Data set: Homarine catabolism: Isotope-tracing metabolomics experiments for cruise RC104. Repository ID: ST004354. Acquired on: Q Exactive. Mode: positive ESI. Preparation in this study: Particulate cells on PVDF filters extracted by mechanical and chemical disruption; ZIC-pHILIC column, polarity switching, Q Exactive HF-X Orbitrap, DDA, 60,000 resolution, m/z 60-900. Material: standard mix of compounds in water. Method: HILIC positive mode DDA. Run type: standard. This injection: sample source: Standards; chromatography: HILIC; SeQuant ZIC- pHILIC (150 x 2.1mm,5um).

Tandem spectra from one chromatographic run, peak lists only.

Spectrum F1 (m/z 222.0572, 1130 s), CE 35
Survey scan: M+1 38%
58.066:2 107.050:4 134.999:3 149.060:2 157.982:3 158.015:6 175.992:5 176.025:100 181.030:2 194.036:6 195.941:3 198.971:4 199.042:21

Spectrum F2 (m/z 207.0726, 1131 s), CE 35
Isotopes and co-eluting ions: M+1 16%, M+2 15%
67.998:7 68.101:7 70.946:9 74.042:7 94.094:6 100.025:30 118.035:27 125.997:6 132.874:9 143.030:100 160.086:8 161.029:10 161.041:29 166.046:16 179.006:8 198.971:10

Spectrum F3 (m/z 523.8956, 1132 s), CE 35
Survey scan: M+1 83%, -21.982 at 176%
67.942:26 88.098:20 112.002:23 160.991:22 209.172:26 227.017:31 227.029:31 272.962:100 304.122:26 409.267:23

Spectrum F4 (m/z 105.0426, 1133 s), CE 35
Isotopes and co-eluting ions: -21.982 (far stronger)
73.909:96 95.050:100

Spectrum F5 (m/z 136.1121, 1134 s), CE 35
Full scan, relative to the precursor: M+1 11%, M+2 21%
121.089:2 136.112:100

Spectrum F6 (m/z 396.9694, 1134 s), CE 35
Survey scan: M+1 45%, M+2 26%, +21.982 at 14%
61.041:16 67.926:20 67.959:19 116.866:22 192.989:100 211.000:79 215.175:20 216.005:82 234.015:86 239.022:33 310.663:20 370.899:32 378.741:20

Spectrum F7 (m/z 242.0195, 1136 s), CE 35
73.914:5 112.951:4 133.966:6 151.977:9 169.988:5 174.994:8 177.969:5 192.989:6 193.990:4 194.987:21 195.988:100 212.998:24 213.998:98 215.131:19 215.144:28 218.003:6 218.966:36 219.004:43 234.015:6 236.014:6 237.015:41 242.020:9

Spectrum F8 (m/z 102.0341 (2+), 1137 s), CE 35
56.966:52 57.071:4 58.066:6 60.056:4 60.958:100 67.511:12 70.013:4 73.746:4 74.061:18 74.097:14 76.516:14 79.018:60 84.045:8 84.081:4 85.065:17 88.024:38 90.526:10 97.008:37 99.531:4 120.024:9 120.033:5 171.182:4

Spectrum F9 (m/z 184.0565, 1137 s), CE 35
100.025:9 117.051:44 118.035:29 119.988:7 120.032:7 135.062:33 136.045:31 136.996:34 137.997:87 143.030:19 143.048:10 154.010:8 155.007:42 156.008:100 161.013:32 161.041:71 161.059:13 178.022:12 179.024:46 179.051:26 179.069:6 184.057:9

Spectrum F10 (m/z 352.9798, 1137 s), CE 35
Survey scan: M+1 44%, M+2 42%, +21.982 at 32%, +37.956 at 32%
91.085:11 192.989:100 193.915:12 211.000:78 216.006:69 220.943:13 234.016:64 239.021:33 239.250:12 326.887:22

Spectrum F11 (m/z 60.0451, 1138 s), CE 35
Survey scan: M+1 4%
60.045:100 60.058:20 60.064:57

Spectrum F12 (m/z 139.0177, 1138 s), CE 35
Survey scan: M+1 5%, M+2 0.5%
56.966:100 57.948:6 62.088:6 97.992:20 116.002:24 134.012:16 135.909:7

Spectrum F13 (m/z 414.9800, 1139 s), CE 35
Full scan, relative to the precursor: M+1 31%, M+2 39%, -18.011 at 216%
57.013:18 57.077:18 59.012:19 65.032:19 81.977:19 119.086:81 125.013:20 155.025:19 163.793:21 210.965:29 216.005:24 234.016:23 251.980:100 254.976:34 274.997:26 296.816:20 380.284:23 380.311:22 391.928:42

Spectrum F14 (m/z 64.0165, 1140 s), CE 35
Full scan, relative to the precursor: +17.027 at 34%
53.372:100 56.358:89

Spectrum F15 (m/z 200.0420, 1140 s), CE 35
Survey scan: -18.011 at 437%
99.971:7 117.989:7 132.966:9 134.012:10 134.964:7 134.999:7 135.992:8 136.000:53 150.977:21 151.978:6 152.974:15 153.009:12 154.010:80 159.016:72 168.986:6 176.025:11 176.981:6 176.989:7 177.026:100 182.032:6 194.987:32 200.043:10

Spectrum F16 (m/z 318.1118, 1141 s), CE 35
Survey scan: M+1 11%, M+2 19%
128.056:4 146.066:3 201.007:6 219.017:7 230.033:14 248.043:40 254.033:21 268.049:8 270.064:20 272.044:14 272.080:18 277.048:2 277.085:2 286.059:4 288.075:16 290.090:66 295.096:68 313.106:100 318.112:14

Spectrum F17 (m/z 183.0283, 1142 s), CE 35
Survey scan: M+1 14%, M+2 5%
110.072:3 118.986:4 134.999:3 136.000:4 136.996:79 153.010:3 154.010:5 155.007:100 160.012:31 166.134:2 178.023:48 183.028:4

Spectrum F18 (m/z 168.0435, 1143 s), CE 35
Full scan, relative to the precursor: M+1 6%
78.023:3 84.012:8 101.026:2 102.022:80 104.002:5 120.033:60 122.012:28 125.038:6 127.018:3 140.022:16 143.048:5 144.031:3 145.028:100 163.038:36 168.044:12

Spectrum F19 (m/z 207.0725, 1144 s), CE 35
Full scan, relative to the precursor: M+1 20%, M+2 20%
50.036:7 54.083:7 55.936:7 62.926:7 100.025:35 101.001:7 118.035:19 120.015:9 143.030:100 161.041:40 166.046:17 184.046:8 185.183:9 198.971:9

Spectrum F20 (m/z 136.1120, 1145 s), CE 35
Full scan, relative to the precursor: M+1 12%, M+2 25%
121.089:2 136.112:100

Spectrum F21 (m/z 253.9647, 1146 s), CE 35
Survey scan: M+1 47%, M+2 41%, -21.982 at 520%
58.068:4 62.964:5 64.958:4 126.924:5 178.109:6 211.092:5 212.938:100 227.017:6 230.949:97 248.947:63 253.965:11

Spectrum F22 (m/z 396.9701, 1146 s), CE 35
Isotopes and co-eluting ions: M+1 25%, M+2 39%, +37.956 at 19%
71.090:21 74.069:18 192.989:100 204.973:21 211.000:62 216.005:96 234.016:31 252.004:17 301.996:19 370.897:24

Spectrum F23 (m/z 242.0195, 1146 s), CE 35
88.991:4 132.880:4 133.967:5 151.977:9 174.993:7 193.990:6 194.987:22 195.988:100 212.998:16 213.998:84 216.909:31 218.966:38 218.976:5 219.004:48 232.010:4 236.015:7 236.967:5 237.015:35 242.019:6

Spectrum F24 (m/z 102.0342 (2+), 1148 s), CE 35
56.966:50 57.071:5 58.066:5 59.061:4 60.958:100 67.055:4 67.511:20 70.013:7 74.061:11 74.097:21 76.516:11 79.018:69 84.045:5 84.081:6 84.121:3 85.065:12 88.024:35 90.526:9 97.008:47 99.531:5 120.024:8 120.033:5

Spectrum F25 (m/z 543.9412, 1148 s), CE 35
50.991:19 76.994:20 107.107:17 127.874:20 127.978:19 194.847:23 219.206:32 219.218:100 251.981:45 277.099:22 292.958:75 344.884:25 381.459:30 478.887:22

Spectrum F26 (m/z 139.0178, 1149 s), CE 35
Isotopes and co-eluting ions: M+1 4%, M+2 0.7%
56.966:100 62.948:6 63.088:7 75.961:5 88.870:6 97.992:24 104.049:6 116.002:15 134.013:11

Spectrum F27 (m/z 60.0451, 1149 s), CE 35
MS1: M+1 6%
60.045:100 60.058:19 60.064:56

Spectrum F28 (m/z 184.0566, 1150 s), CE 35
100.025:11 117.051:46 118.035:35 119.987:8 135.061:39 136.000:6 136.046:26 136.996:31 137.997:97 143.030:18 143.049:15 154.010:6 155.007:45 156.008:100 160.012:7 161.013:33 161.041:64 161.059:15 178.023:10 179.024:49 179.051:26 184.056:7

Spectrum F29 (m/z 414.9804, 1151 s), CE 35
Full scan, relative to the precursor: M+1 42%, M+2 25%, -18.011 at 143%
67.944:12 76.939:10 119.086:40 172.815:9 192.077:9 192.990:10 215.814:100 216.006:14 234.015:13 251.981:24 273.954:9 274.997:20 301.999:13 310.162:10

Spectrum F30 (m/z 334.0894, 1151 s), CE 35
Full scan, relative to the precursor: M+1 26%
62.945:4 71.899:5 92.861:4 103.899:5 150.096:5 270.046:7 286.042:10 288.057:100 304.051:7 306.068:70 311.073:12 329.084:5
